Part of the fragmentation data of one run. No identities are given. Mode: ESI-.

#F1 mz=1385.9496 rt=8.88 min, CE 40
1. 96.9684 , 4
2. 152.9949 , 49
3. 253.2175 , 100
4. 267.2330 , 36
5. 281.2490 , 27
6. 295.2651 , 3
7. 301.7894 , 6
8. 389.2115 , 17
9. 403.2238 , 7
10. 417.2412 , 4
11. 643.4406 , 9
12. 657.4546 , 18
13. 671.4674 , 16
14. 685.4792 , 11
15. 775.9012 , 4
16. 866.6509 , 4
17. 1253.2599 , 4
18. 1385.9504 , 85

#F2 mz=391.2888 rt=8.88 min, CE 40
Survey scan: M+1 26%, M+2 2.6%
1. 59.0125 , 100

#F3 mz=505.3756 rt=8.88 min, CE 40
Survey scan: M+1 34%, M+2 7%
1. 59.0126 , 100
2. 301.7628 , 4
3. 301.8040 , 18
4. 445.3528 , 8

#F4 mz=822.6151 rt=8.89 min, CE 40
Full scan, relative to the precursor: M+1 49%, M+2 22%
1. 61.9871 , 100
2. 77.9182 , 4
3. 104.9515 , 4
4. 115.9201 , 7
5. 158.1402 , 4
6. 301.7897 , 23
7. 405.7859 , 4

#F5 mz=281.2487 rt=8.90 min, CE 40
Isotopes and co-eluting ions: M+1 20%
1. 70.3146 , 1
2. 281.2485 , 100

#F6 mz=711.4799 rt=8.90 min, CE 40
1. 59.0126 , 21
2. 61.9872 , 100
3. 78.9577 , 26
4. 152.9954 , 14
5. 219.0257 , 9
6. 235.1985 , 10
7. 253.2167 , 48
8. 279.2339 , 26
9. 281.2498 , 40
10. 301.7891 , 18
11. 305.2502 , 15
12. 467.5402 , 10
13. 651.6516 , 37
14. 704.7501 , 11

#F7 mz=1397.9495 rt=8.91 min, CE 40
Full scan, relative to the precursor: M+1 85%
1. 96.9685 , 6
2. 152.9949 , 58
3. 227.2021 , 5
4. 251.2010 , 4
5. 253.2173 , 94
6. 279.2331 , 35
7. 281.2487 , 39
8. 389.2104 , 18
9. 407.2197 , 5
10. 415.2260 , 8
11. 417.2417 , 7
12. 643.4366 , 12
13. 669.4520 , 27
14. 671.4669 , 28
15. 697.4805 , 11
16. 805.4427 , 3
17. 807.4540 , 3
18. 1397.9480 , 100

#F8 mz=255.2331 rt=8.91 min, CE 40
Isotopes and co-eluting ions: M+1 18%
1. 63.8069 , 1
2. 255.2330 , 100

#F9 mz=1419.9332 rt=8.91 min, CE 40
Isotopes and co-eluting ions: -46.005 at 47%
1. 152.9949 , 30
2. 227.2017 , 3
3. 228.8796 , 2
4. 251.2014 , 4
5. 253.2173 , 52
6. 254.9447 , 4
7. 279.2338 , 22
8. 281.2491 , 22
9. 301.7952 , 11
10. 389.2115 , 3
11. 654.1306 , 3
12. 690.1055 , 3
13. 825.4973 , 3
14. 827.4153 , 3
15. 829.4357 , 3
16. 1419.9314 , 100

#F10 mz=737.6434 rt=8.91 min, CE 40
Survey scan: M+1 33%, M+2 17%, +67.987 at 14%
1. 61.9870 , 100
2. 301.7888 , 25
3. 453.0196 , 3

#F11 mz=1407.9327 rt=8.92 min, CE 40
1. 152.9948 , 21
2. 253.2174 , 56
3. 254.9440 , 6
4. 267.2326 , 23
5. 281.2484 , 18
6. 301.7815 , 9
7. 515.3220 , 3
8. 573.0131 , 3
9. 1407.9294 , 100

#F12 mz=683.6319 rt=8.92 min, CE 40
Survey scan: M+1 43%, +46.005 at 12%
1. 53.4411 , 5
2. 61.9871 , 100
3. 88.6665 , 5
4. 98.4681 , 6
5. 107.4553 , 6
6. 198.2712 , 7
7. 290.5583 , 6
8. 301.7976 , 9
9. 319.3105 , 6

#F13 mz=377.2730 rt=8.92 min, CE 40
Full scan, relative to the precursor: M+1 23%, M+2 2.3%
1. 50.9680 , 84
2. 67.6211 , 71
3. 78.5138 , 78
4. 91.6958 , 80
5. 119.5928 , 76
6. 145.0412 , 82
7. 193.2807 , 95
8. 301.7798 , 100

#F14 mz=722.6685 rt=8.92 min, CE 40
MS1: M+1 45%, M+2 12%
1. 59.0126 , 67
2. 70.9449 , 8
3. 76.9393 , 8
4. 133.1066 , 7
5. 154.1956 , 7
6. 272.3106 , 8
7. 280.8484 , 7
8. 363.3648 , 10
9. 406.4084 , 32
10. 662.6466 , 100

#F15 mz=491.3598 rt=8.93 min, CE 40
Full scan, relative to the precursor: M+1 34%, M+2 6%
1. 65.9747 , 30
2. 93.9803 , 30
3. 117.1119 , 36
4. 301.7963 , 100
5. 415.0061 , 36

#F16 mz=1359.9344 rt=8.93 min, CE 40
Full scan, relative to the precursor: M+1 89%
1. 96.9685 , 8
2. 152.9948 , 54
3. 227.2013 , 28
4. 241.2185 , 17
5. 253.2178 , 67
6. 267.2331 , 26
7. 281.2491 , 21
8. 301.7999 , 19
9. 389.2108 , 14
10. 417.2449 , 7
11. 617.4170 , 9
12. 631.4356 , 17
13. 643.4398 , 6
14. 645.4536 , 7
15. 657.4559 , 9
16. 671.4694 , 20
17. 685.4824 , 11
18. 1359.9335 , 100

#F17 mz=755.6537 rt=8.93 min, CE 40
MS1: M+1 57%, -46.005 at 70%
1. 61.9871 , 100
2. 301.7862 , 3

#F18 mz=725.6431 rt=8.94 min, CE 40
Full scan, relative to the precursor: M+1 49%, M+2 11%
1. 61.9871 , 100
2. 301.7748 , 4

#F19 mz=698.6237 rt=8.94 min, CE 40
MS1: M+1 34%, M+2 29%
1. 129.9882 , 60
2. 224.0260 , 59
3. 253.2192 , 100
4. 301.7995 , 89
5. 358.0810 , 64
6. 370.9410 , 62

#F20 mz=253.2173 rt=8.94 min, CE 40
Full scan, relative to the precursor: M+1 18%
1. 176.8524 , 1
2. 253.2172 , 100

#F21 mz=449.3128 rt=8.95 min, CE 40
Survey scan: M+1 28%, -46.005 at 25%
1. 94.2325 , 39
2. 119.7925 , 36
3. 122.8216 , 34
4. 216.4105 , 42
5. 301.7927 , 100

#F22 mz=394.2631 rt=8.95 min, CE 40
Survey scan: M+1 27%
1. 59.0129 , 23
2. 61.9872 , 100
3. 100.9254 , 17
4. 253.9214 , 20
5. 288.0525 , 17
6. 301.7920 , 31

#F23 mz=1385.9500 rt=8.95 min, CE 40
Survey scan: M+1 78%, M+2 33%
1. 96.9687 , 6
2. 152.9949 , 54
3. 153.9916 , 3
4. 253.2172 , 82
5. 267.2333 , 37
6. 279.2333 , 3
7. 281.2486 , 29
8. 389.2100 , 16
9. 403.2258 , 7
10. 407.2198 , 5
11. 417.2401 , 4
12. 643.4354 , 13
13. 657.4505 , 24
14. 671.4659 , 23
15. 685.4821 , 12
16. 727.4907 , 3
17. 807.4558 , 3
18. 1385.9464 , 100

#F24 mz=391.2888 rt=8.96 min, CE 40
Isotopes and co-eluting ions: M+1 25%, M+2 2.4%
1. 59.0125 , 100

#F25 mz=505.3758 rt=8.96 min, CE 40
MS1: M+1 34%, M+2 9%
1. 59.0126 , 100
2. 301.7852 , 3
3. 445.3535 , 9

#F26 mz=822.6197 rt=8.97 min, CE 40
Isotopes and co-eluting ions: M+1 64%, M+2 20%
1. 61.9871 , 100
2. 115.9195 , 65
3. 158.9746 , 20
4. 196.0647 , 3
5. 213.0499 , 4
6. 301.7894 , 20
7. 492.7721 , 4
8. 635.5426 , 4

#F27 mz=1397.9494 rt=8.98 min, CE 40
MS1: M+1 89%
1. 96.9687 , 5
2. 130.1189 , 3
3. 152.9950 , 43
4. 182.2349 , 3
5. 227.2019 , 7
6. 251.2017 , 3
7. 253.2175 , 50
8. 279.2329 , 12
9. 281.2491 , 40
10. 301.7874 , 9
11. 389.2112 , 10
12. 415.2243 , 5
13. 641.4055 , 4
14. 643.4339 , 8
15. 669.4528 , 23
16. 671.4727 , 21
17. 697.4805 , 6
18. 1397.9481 , 100

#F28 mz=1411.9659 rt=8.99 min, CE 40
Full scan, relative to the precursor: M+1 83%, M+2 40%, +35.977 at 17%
1. 152.9949 , 57
2. 253.2175 , 55
3. 267.2331 , 36
4. 279.2332 , 41
5. 281.2487 , 31
6. 301.7730 , 9
7. 301.8169 , 6
8. 389.2097 , 9
9. 403.2275 , 7
10. 415.2255 , 7
11. 417.2430 , 4
12. 657.4484 , 11
13. 669.4498 , 10
14. 671.4678 , 13
15. 683.4695 , 16
16. 685.4789 , 10
17. 697.4813 , 11
18. 1411.9642 , 100

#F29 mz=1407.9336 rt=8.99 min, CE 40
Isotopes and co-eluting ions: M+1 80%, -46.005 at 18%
1. 124.0155 , 4
2. 152.9950 , 25
3. 164.9582 , 4
4. 171.8627 , 3
5. 174.0729 , 3
6. 253.2174 , 49
7. 254.9460 , 5
8. 267.2334 , 24
9. 281.2491 , 16
10. 301.7697 , 11
11. 301.8130 , 13
12. 411.0691 , 4
13. 617.5485 , 4
14. 635.8637 , 4
15. 829.4478 , 6
16. 1407.9335 , 100

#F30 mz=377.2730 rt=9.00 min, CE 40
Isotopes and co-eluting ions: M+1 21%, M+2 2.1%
1. 83.0490 , 48
2. 235.9894 , 53
3. 301.7858 , 100

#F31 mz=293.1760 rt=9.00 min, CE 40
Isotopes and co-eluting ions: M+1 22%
1. 71.0128 , 6
2. 79.9558 , 4
3. 96.9587 , 14
4. 136.0878 , 17
5. 177.0916 , 9
6. 192.1154 , 19
7. 193.1590 , 33
8. 205.1227 , 7
9. 220.1463 , 48
10. 221.1544 , 100
11. 236.1052 , 72
12. 249.1848 , 13
13. 293.1767 , 42

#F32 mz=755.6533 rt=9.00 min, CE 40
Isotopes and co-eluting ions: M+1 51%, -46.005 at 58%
1. 61.9871 , 100
2. 301.8018 , 3

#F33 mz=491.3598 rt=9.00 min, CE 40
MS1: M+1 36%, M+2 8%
1. 51.2829 , 43
2. 60.7333 , 46
3. 74.8577 , 41
4. 100.9152 , 55
5. 113.7105 , 51
6. 139.5173 , 50
7. 149.9505 , 50
8. 224.5621 , 53
9. 301.7729 , 100

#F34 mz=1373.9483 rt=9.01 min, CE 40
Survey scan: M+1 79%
1. 96.9688 , 7
2. 152.9949 , 56
3. 167.0294 , 4
4. 227.2015 , 51
5. 253.2170 , 61
6. 253.2440 , 5
7. 254.2210 , 5
8. 281.2484 , 56
9. 363.1961 , 8
10. 389.2097 , 10
11. 411.9376 , 4
12. 417.2437 , 6
13. 473.2346 , 5
14. 616.6729 , 4
15. 645.4505 , 28
16. 671.4658 , 31
17. 779.7858 , 5
18. 1373.9479 , 100

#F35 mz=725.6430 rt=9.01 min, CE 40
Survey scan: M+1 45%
1. 61.9871 , 100

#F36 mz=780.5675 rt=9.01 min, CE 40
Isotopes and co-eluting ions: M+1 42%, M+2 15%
1. 59.9976 , 3
2. 61.9871 , 100
3. 85.0831 , 3
4. 107.0183 , 3
5. 254.1000 , 3
6. 342.8934 , 4
7. 556.0437 , 3
8. 597.1208 , 4
9. 755.4918 , 3

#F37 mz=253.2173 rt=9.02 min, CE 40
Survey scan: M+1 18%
1. 214.8618 , 1
2. 253.2170 , 100

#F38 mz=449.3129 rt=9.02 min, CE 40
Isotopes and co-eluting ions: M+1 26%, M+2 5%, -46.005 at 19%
1. 65.0280 , 30
2. 109.8974 , 26
3. 265.2448 , 27
4. 301.8058 , 100
5. 304.2854 , 41

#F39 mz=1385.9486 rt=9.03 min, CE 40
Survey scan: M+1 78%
1. 96.9688 , 4
2. 152.9949 , 52
3. 227.2011 , 7
4. 241.2210 , 5
5. 253.2172 , 67
6. 267.2341 , 29
7. 279.2335 , 8
8. 281.2487 , 31
9. 301.8008 , 18
10. 389.2103 , 14
11. 403.2256 , 9
12. 407.2240 , 5
13. 417.2476 , 4
14. 643.4388 , 6
15. 657.4512 , 18
16. 671.4669 , 21
17. 685.4839 , 11
18. 1385.9495 , 100

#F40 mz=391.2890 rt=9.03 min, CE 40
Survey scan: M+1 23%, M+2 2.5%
1. 59.0126 , 100

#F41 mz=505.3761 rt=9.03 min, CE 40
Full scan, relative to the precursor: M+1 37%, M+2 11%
1. 59.0125 , 100
2. 301.7738 , 14
3. 301.8167 , 7
4. 445.3538 , 8
5. 466.5612 , 3

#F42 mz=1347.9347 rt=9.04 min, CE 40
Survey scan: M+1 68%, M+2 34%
1. 96.9684 , 8
2. 152.9950 , 76
3. 227.2014 , 85
4. 253.2162 , 36
5. 255.2326 , 42
6. 281.2477 , 52
7. 301.7707 , 23
8. 301.8145 , 18
9. 363.1948 , 14
10. 381.2036 , 6
11. 617.4166 , 12
12. 619.4362 , 9
13. 645.4516 , 38
14. 671.4634 , 6
15. 673.4833 , 12
16. 901.3174 , 6
17. 1071.3490 , 6
18. 1347.9325 , 100

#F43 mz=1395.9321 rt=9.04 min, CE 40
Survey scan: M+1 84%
1. 110.8958 , 1
2. 152.9949 , 26
3. 155.1019 , 3
4. 214.9510 , 2
5. 227.2014 , 27
6. 253.2172 , 38
7. 254.9436 , 5
8. 255.2324 , 4
9. 281.2487 , 36
10. 431.3107 , 2
11. 803.4269 , 6
12. 829.4377 , 5
13. 1395.9308 , 100

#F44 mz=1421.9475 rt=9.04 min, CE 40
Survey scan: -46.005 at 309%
1. 152.9949 , 25
2. 157.9920 , 3
3. 253.2172 , 79
4. 254.9441 , 6
5. 281.2487 , 47
6. 389.2100 , 4
7. 829.4427 , 9
8. 1421.9473 , 100

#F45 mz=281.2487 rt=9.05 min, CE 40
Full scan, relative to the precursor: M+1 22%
1. 159.1817 , 1
2. 281.2484 , 100

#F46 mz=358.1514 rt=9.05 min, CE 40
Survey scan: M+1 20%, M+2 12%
1. 59.0126 , 100
2. 60.9737 , 23
3. 104.8713 , 16
4. 117.0344 , 15
5. 166.0309 , 17
6. 184.0429 , 60
7. 298.1305 , 52
8. 301.7739 , 35
9. 301.8141 , 24
10. 336.1023 , 16

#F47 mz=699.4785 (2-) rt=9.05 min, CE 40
1. 113.6785 , 3
2. 152.9947 , 27
3. 253.2175 , 76
4. 254.2222 , 5
5. 263.4635 , 3
6. 281.2486 , 100
7. 282.2534 , 7
8. 318.6919 , 3
9. 389.2091 , 12
10. 417.2416 , 10
11. 653.3253 , 4
12. 1117.7234 , 4
13. 1233.8492 , 3

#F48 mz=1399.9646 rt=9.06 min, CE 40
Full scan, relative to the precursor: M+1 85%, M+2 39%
1. 96.9685 , 5
2. 152.9948 , 49
3. 253.2172 , 100
4. 281.2485 , 51
5. 389.2098 , 16
6. 407.2203 , 5
7. 417.2409 , 6
8. 671.4665 , 52
9. 727.4913 , 4
10. 807.4578 , 5
11. 1399.9633 , 79

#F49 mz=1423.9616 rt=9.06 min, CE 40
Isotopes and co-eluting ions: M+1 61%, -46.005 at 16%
1. 152.9948 , 35
2. 253.2173 , 49
3. 253.2478 , 2
4. 254.2207 , 15
5. 255.2274 , 2
6. 277.2183 , 3
7. 279.2320 , 6
8. 281.2484 , 34
9. 282.2528 , 7
10. 389.2086 , 6
11. 417.2417 , 5
12. 669.4517 , 2
13. 671.4651 , 8
14. 695.4702 , 8
15. 699.4967 , 3
16. 830.4429 , 3
17. 831.4495 , 3
18. 1423.9573 , 100

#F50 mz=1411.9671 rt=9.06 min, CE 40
1. 152.9951 , 56
2. 227.2011 , 6
3. 253.2171 , 58
4. 267.2331 , 35
5. 279.2332 , 34
6. 281.2490 , 38
7. 301.7853 , 14
8. 389.2109 , 8
9. 403.2246 , 8
10. 415.2267 , 7
11. 417.2420 , 8
12. 657.4509 , 10
13. 669.4536 , 14
14. 671.4667 , 13
15. 683.4678 , 13
16. 685.4857 , 10
17. 697.4858 , 9
18. 1411.9602 , 100

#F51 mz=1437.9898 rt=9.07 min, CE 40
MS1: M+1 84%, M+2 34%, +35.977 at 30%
1. 152.9949 , 100
2. 174.0761 , 9
3. 253.2173 , 98
4. 267.2338 , 50
5. 279.2334 , 54
6. 281.2484 , 71
7. 290.2499 , 9
8. 301.7857 , 26
9. 305.2489 , 21
10. 363.3571 , 8
11. 389.2084 , 14
12. 415.2253 , 10
13. 671.4683 , 10
14. 685.4847 , 14
15. 695.4699 , 17
16. 697.4850 , 12

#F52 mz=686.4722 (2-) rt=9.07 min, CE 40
1. 111.4395 , 6
2. 117.7114 , 6
3. 152.9953 , 19
4. 194.5882 , 7
5. 227.2007 , 48
6. 253.2171 , 53
7. 255.2328 , 11
8. 260.2563 , 6
9. 281.2488 , 100
10. 301.8008 , 9
11. 389.2144 , 11
12. 406.0214 , 8
13. 417.2409 , 8
14. 583.9491 , 6
15. 973.0700 , 6
16. 1258.2704 , 6

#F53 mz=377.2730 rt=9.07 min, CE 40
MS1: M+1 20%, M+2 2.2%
1. 106.0021 , 14
2. 253.1494 , 17
3. 301.7645 , 35
4. 301.8069 , 100

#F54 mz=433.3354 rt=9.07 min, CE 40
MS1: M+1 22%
1. 57.9389 , 11
2. 59.0126 , 100
3. 122.8326 , 12
4. 174.7921 , 14
5. 215.1103 , 13
6. 301.7954 , 22
7. 305.1230 , 15
8. 330.2154 , 14

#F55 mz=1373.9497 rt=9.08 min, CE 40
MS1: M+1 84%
1. 96.9684 , 6
2. 152.9949 , 55
3. 227.2014 , 42
4. 253.2174 , 60
5. 255.2333 , 9
6. 281.2488 , 58
7. 363.1944 , 8
8. 389.2103 , 12
9. 407.2187 , 3
10. 417.2414 , 8
11. 617.4191 , 6
12. 643.4341 , 3
13. 645.4512 , 30
14. 671.4669 , 29
15. 673.4853 , 3
16. 699.4991 , 6
17. 701.4758 , 3
18. 1373.9476 , 100

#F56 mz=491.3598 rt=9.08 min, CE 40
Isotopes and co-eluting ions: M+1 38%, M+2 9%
1. 107.5730 , 37
2. 124.5330 , 35
3. 152.2539 , 38
4. 194.6691 , 40
5. 301.7954 , 100
6. 427.0680 , 36
7. 465.3704 , 38

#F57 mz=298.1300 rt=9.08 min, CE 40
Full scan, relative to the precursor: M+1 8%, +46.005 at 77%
1. 60.9738 , 31
2. 141.0798 , 5
3. 166.0324 , 13
4. 184.0429 , 100

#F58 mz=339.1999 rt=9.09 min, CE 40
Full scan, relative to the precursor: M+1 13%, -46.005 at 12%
1. 178.1781 , 5
2. 183.0116 , 42
3. 277.2776 , 4
4. 278.8734 , 5
5. 301.7988 , 8
6. 314.2455 , 5
7. 339.2001 , 100

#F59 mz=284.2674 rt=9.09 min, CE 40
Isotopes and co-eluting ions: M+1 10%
1. 58.4063 , 5
2. 63.0666 , 5
3. 68.6741 , 4
4. 70.4124 , 6
5. 74.3494 , 4
6. 82.4467 , 5
7. 194.4915 , 4
8. 218.3874 , 5
9. 220.0688 , 5
10. 284.2677 , 100

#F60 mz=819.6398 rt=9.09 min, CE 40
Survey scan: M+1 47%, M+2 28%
1. 301.8090 , 22
2. 510.4827 , 17
3. 525.1658 , 17
4. 627.5205 , 100
5. 759.6207 , 46

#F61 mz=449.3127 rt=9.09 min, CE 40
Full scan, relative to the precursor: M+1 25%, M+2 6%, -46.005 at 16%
1. 67.6292 , 76
2. 70.4183 , 76
3. 84.6270 , 82
4. 94.3886 , 62
5. 104.6207 , 76
6. 190.7753 , 82
7. 193.4712 , 73
8. 301.7951 , 97
9. 315.6442 , 100

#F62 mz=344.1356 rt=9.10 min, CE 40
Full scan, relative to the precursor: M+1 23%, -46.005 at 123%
1. 68.0222 , 22
2. 110.8607 , 19
3. 134.8645 , 21
4. 152.8623 , 20
5. 184.0428 , 28
6. 301.7899 , 100
7. 311.1210 , 23

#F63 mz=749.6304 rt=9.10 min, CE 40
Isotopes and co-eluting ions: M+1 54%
1. 58.8045 , 67
2. 80.6208 , 49
3. 171.8219 , 67
4. 301.7831 , 100
5. 353.1389 , 90
6. 512.6470 , 69

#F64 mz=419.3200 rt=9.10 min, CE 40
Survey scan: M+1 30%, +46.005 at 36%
1. 59.0127 , 69
2. 171.1641 , 62
3. 205.1252 , 48
4. 243.8674 , 45
5. 301.7924 , 100

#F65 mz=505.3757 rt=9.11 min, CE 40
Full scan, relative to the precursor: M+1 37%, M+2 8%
1. 59.0125 , 100
2. 445.3558 , 7

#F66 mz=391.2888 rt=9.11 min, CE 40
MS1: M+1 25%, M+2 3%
1. 59.0125 , 100
2. 301.7644 , 3
3. 301.8081 , 7

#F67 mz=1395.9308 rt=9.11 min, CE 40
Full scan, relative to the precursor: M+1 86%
1. 134.9822 , 2
2. 152.9950 , 29
3. 155.1023 , 3
4. 227.2012 , 25
5. 253.2171 , 36
6. 254.9455 , 2
7. 255.2332 , 8
8. 281.2485 , 36
9. 388.1607 , 2
10. 421.1253 , 3
11. 744.7515 , 2
12. 803.4452 , 3
13. 829.4460 , 6
14. 1196.7513 , 3
15. 1395.9282 , 100

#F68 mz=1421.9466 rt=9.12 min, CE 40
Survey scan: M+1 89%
1. 152.9949 , 22
2. 157.9909 , 3
3. 253.2173 , 60
4. 254.9439 , 4
5. 281.2487 , 38
6. 310.9703 , 2
7. 389.2095 , 2
8. 829.4418 , 8
9. 1421.9463 , 100

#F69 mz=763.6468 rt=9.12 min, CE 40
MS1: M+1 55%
1. 59.0126 , 100
2. 66.9421 , 6
3. 121.9448 , 6
4. 273.8466 , 5
5. 301.7821 , 12
6. 442.1104 , 6
7. 578.4973 , 7
8. 626.5258 , 6
9. 627.5272 , 10
10. 717.5797 , 8

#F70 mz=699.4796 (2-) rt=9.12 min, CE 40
1. 152.9949 , 20
2. 253.2172 , 84
3. 254.2213 , 5
4. 281.2486 , 100
5. 282.2525 , 8
6. 389.2105 , 18
7. 417.2425 , 11
8. 699.4696 , 5
9. 1117.7024 , 6

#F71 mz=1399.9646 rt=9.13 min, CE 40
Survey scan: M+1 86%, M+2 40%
1. 96.9685 , 5
2. 152.9948 , 45
3. 253.2172 , 83
4. 281.2486 , 54
5. 389.2101 , 17
6. 407.2204 , 5
7. 417.2418 , 8
8. 643.4349 , 7
9. 671.4667 , 57
10. 699.4977 , 6
11. 727.4925 , 5
12. 807.4581 , 5
13. 1399.9635 , 100

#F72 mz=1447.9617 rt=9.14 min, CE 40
1. 150.8852 , 1
2. 152.9950 , 23
3. 160.8832 , 4
4. 160.8990 , 3
5. 214.9517 , 2
6. 253.2176 , 33
7. 254.9437 , 5
8. 279.2330 , 27
9. 281.2488 , 36
10. 301.7850 , 8
11. 310.9696 , 2
12. 522.3306 , 2
13. 736.2988 , 2
14. 829.4427 , 6
15. 855.4598 , 4
16. 1069.5408 , 2
17. 1447.9639 , 100

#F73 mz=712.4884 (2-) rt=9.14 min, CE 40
1. 110.3282 , 4
2. 145.7833 , 4
3. 152.9951 , 18
4. 213.5290 , 4
5. 253.2165 , 34
6. 254.2207 , 12
7. 279.2334 , 30
8. 280.2365 , 7
9. 281.2487 , 100
10. 282.2525 , 20
11. 301.7957 , 5
12. 361.8003 , 4
13. 389.2092 , 9
14. 415.2270 , 9
15. 417.2381 , 7
16. 600.6127 , 4
17. 614.7053 , 4
18. 1143.7277 , 5

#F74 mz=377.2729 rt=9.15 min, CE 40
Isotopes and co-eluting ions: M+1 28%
1. 82.5355 , 74
2. 85.9508 , 89
3. 109.8477 , 76
4. 301.7980 , 100
5. 309.6201 , 83

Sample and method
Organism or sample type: Homo sapiens
Instrument: Thermo Q Exactive HF hybrid Orbitrap
Sample: time: 4 days; treatment: mock infection (DMEM only); strain: A549; material: A549 cells
Data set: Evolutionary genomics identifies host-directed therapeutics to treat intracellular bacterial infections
